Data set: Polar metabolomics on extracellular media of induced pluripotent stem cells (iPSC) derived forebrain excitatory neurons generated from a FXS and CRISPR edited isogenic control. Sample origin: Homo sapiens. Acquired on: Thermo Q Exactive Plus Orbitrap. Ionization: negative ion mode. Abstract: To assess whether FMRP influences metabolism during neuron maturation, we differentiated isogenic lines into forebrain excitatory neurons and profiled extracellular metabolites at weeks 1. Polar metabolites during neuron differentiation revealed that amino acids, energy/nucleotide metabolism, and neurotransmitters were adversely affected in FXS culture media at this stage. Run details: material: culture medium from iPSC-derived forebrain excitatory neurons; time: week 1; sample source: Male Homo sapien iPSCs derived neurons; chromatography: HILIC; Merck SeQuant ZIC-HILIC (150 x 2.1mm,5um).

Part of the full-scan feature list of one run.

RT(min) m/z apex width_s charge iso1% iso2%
2.22 568.055 3.4e5 25 - - -
2.24 143.107 1.1e7 7 1 7 -
2.28 234.113 9.1e5 7 1 12 -
2.28 163.076 3.3e5 9 - - -
2.31 106.040 9.5e6 6 - - -
2.36 87.044 1.3e6 6 - - -
2.36 118.040 1.2e6 19 - - -
2.36 147.067 7.1e5 23 1 6 -
2.36 129.091 6.9e5 9 - - -
2.36 307.134 3.3e6 7 1 13 4
2.40 129.055 1.3e6 4 - - -
2.40 867.225 7.5e5 7 1 35 9
2.40 797.183 5.8e5 7 1 28 -
2.41 398.087 2.7e7 6 1 15 2
2.45 285.126 9.0e5 5 1 16 -
2.45 93.033 6.2e5 57 - - -
2.48 129.055 1.3e7 7 1 7 -
2.48 118.903 6.8e6 4 - - -
2.48 132.056 2.5e6 7 - - -
2.48 162.893 1.8e6 4 - - -
2.48 213.963 1.1e6 9 1 6 10
2.48 115.075 6.8e5 9 - - -
2.50 486.140 4.0e5 6 1 20 3
2.52 80.964 4.9e5 23 - - -
2.55 160.896 4.6e6 7 1 3 100
2.55 164.890 1.6e6 7 - - -
2.55 222.897 3.9e5 11 - - -
2.57 116.906 1.5e7 11 1 1 101
2.57 120.900 5.2e6 13 1 1 12
2.57 224.894 4.0e5 13 - - -
2.60 135.044 1.5e6 11 - - -
2.60 134.046 1.4e6 46 - - -
2.62 420.069 3.5e5 55 1 17 -
2.64 797.183 1.3e6 40 1 36 9
2.64 180.033 4.2e5 17 - - -
2.65 398.087 2.7e7 46 1 15 2
2.69 106.040 1.3e7 17 - - -
2.69 132.056 3.2e6 11 - - -
2.69 498.013 3.7e5 47 1 27 -
2.76 204.089 1.9e6 67 - - -
2.91 106.040 1.3e7 7 - - -
2.93 118.040 1.3e6 29 1 8 -
2.93 115.039 9.9e5 19 - - -
2.93 198.078 5.7e5 186 - - -
2.93 80.964 4.8e5 32 - - -
2.93 146.035 4.1e5 159 - - -
2.93 190.073 3.3e5 39 - - -
2.95 107.035 6.6e6 53 - - -
2.95 132.056 3.2e6 14 - - -
2.95 109.040 2.8e6 176 1 6 -
2.95 82.029 1.1e6 146 - - -
2.95 92.024 1.1e6 24 1 5 -
2.95 82.040 7.5e5 53 - - -
2.95 123.055 7.2e5 69 - - -
2.95 124.051 7.2e5 149 - - -
2.95 116.024 3.2e5 146 - - -
2.98 194.104 5.5e5 17 1 11 -
3.03 222.099 7.7e5 17 - - -
3.12 132.056 3.2e6 7 - - -
3.12 118.040 1.3e6 10 - - -
3.12 133.051 1.1e6 14 - - -
3.12 92.024 1.0e6 33 1 4 -
3.12 136.051 8.0e5 7 1 9 -
3.12 101.060 3.1e5 66 - - -
3.17 82.945 2.5e6 6 - - -
3.22 128.932 1.2e7 6 - - -
3.22 106.040 1.0e7 6 - - -
3.22 82.945 9.1e6 7 - - -
3.22 84.942 5.3e6 6 - - -
3.22 135.011 6.9e5 14 - - -
3.24 86.939 9.5e5 7 - - -
3.24 136.051 7.9e5 10 - - -
3.24 93.033 6.5e5 34 - - -
3.27 353.049 7.2e6 16 1 21 4
3.27 132.056 3.2e6 14 - - -
3.27 121.040 6.3e5 32 - - -
3.29 126.935 2.4e7 13 1 2 1
3.29 84.942 6.2e6 4 1 1 -
3.29 130.929 2.7e6 13 1 4 -
3.29 129.935 4.0e5 13 1 18 27
3.34 82.945 8.5e6 11 1 1 66
3.36 188.092 4.4e5 29 - - -
3.39 134.046 8.8e5 13 - - -
3.41 106.040 1.0e7 7 - - -
3.41 339.113 4.2e5 19 1 17 -
3.49 468.129 9.9e5 3 1 19 -
3.51 106.040 1.0e7 6 - - -
3.51 107.035 5.8e6 6 - - -
3.51 87.044 2.7e6 7 - - -
3.51 166.053 1.1e6 83 - - -
3.53 468.129 4.5e5 3 - - -
3.60 166.053 1.2e6 6 - - -
3.60 134.046 7.6e5 6 - - -
3.70 87.044 6.4e6 7 1 4 -
3.72 137.035 7.7e5 26 1 9 -
3.75 132.056 3.0e6 26 - - -
3.77 134.046 7.2e5 9 - - -
3.77 161.046 3.6e5 161 - - -
3.82 168.066 2.9e6 14 1 8 2
3.82 93.033 6.0e5 91 - - -
3.84 150.055 7.1e5 16 - - -
3.89 174.076 9.5e5 25 1 8 -
3.94 145.051 3.3e6 146 1 8 -
3.94 131.035 2.0e6 141 - - -
3.94 118.040 1.5e6 88 - - -
3.94 157.051 1.4e6 177 1 9 -
3.94 120.056 1.4e6 82 1 8 -
3.94 92.024 1.3e6 45 - - -
3.94 133.051 1.2e6 111 1 8 23
3.94 105.045 1.1e6 143 - - -
3.94 186.078 1.0e6 177 - - -
3.94 163.062 9.9e5 123 - - -
3.94 136.051 9.5e5 58 1 9 -
3.94 90.008 9.1e5 128 - - -
3.94 147.067 8.5e5 149 1 7 7
3.94 107.043 8.2e5 61 - - -
3.94 175.062 7.6e5 121 - - -
3.94 123.055 7.5e5 111 - - -
3.94 172.062 6.1e5 127 - - -
3.94 162.066 6.0e5 184 - - -
3.94 144.056 6.0e5 177 - - -
3.94 108.019 5.7e5 95 - - -
3.94 177.077 5.1e5 127 - - -
3.94 213.089 4.9e5 160 1 12 -
3.94 187.062 4.7e5 150 - - -
3.94 184.062 3.8e5 143 - - -
3.94 161.082 3.2e5 167 - - -
3.94 94.003 3.1e5 49 - - -
3.94 200.094 3.1e5 128 - - -
3.94 134.071 3.1e5 101 - - -
3.94 117.020 3.0e5 6 - - -
3.96 166.053 1.2e6 33 - - -
4.04 81.044 6.4e5 20 - - -
4.23 166.053 1.2e6 4 - - -
4.25 107.035 6.2e6 12 - - -
4.30 106.040 9.9e6 9 - - -
4.30 92.974 3.9e6 7 - - -
4.30 166.053 1.2e6 9 - - -
4.30 134.046 7.7e5 38 - - -
4.33 220.101 1.1e6 20 - - -
4.35 87.007 3.0e6 17 1 4 -
4.37 92.974 5.7e6 10 1 3 37
4.42 132.056 2.9e6 16 - - -
4.45 106.040 1.1e7 7 1 6 -
4.45 120.056 1.1e6 72 - - -
4.45 92.024 9.3e5 28 1 6 -
4.45 136.051 9.2e5 55 - - -
4.47 166.053 1.2e6 6 - - -
4.52 468.130 5.0e5 4 1 20 -
4.54 114.055 3.6e5 30 - - -
4.57 75.007 3.7e5 129 - - -
4.59 218.103 2.1e6 27 - - -
4.62 166.054 1.2e6 10 - - -
4.69 82.953 3.9e5 13 - - -
4.71 106.040 1.1e7 10 - - -
4.71 107.035 5.6e6 13 - - -
4.81 147.044 1.5e6 6 - - -
4.83 165.074 4.9e6 6 - - -
4.93 147.044 3.9e6 7 1 10 -
4.93 326.125 2.9e6 14 1 19 -
4.93 180.066 7.4e5 16 1 9 -
4.93 206.082 6.4e5 14 - - -
4.93 282.135 5.4e5 14 1 15 -
4.93 169.097 5.0e5 30 - - -
4.93 170.091 4.5e5 14 - - -
4.93 249.049 3.5e5 24 - - -
4.95 164.071 8.5e7 14 1 10 -
4.95 134.046 6.4e5 37 1 7 -
4.95 165.068 3.7e5 14 - - -
4.98 351.133 1.0e6 19 1 17 -
5.00 106.040 8.4e6 7 - - -
5.00 237.124 1.1e6 29 - - -
5.02 83.024 2.0e6 34 - - -
5.02 93.033 6.0e5 33 - - -
5.02 82.040 5.9e5 17 - - -
5.02 99.019 4.2e5 20 - - -
5.02 164.079 4.0e5 10 - - -
5.02 214.073 3.3e5 111 - - -
5.02 216.089 3.3e5 111 - - -
5.05 107.035 6.8e6 20 - - -
5.05 132.056 3.3e6 29 - - -
5.05 131.035 1.8e6 19 1 7 -
5.05 91.029 1.5e6 11 - - -
5.05 148.051 1.1e6 27 - - -
5.05 92.024 1.0e6 24 - - -
5.05 159.067 9.7e5 192 1 10 -
5.05 122.035 9.5e5 161 - - -
5.05 202.073 4.4e5 52 - - -
5.05 210.078 4.2e5 114 - - -
5.05 158.046 3.6e5 127 - - -
5.05 185.083 3.1e5 192 - - -
5.12 89.023 3.8e6 6 - - -
5.14 328.046 1.4e6 17 1 10 2
5.14 135.030 3.6e5 23 - - -
5.17 89.023 1.0e7 4 - - -
5.17 292.141 9.8e5 23 - - -
5.17 166.053 9.5e5 7 - - -
5.17 172.097 3.1e5 22 1 11 -
5.26 166.053 1.1e6 10 - - -
5.29 89.023 1.8e7 9 1 3 -
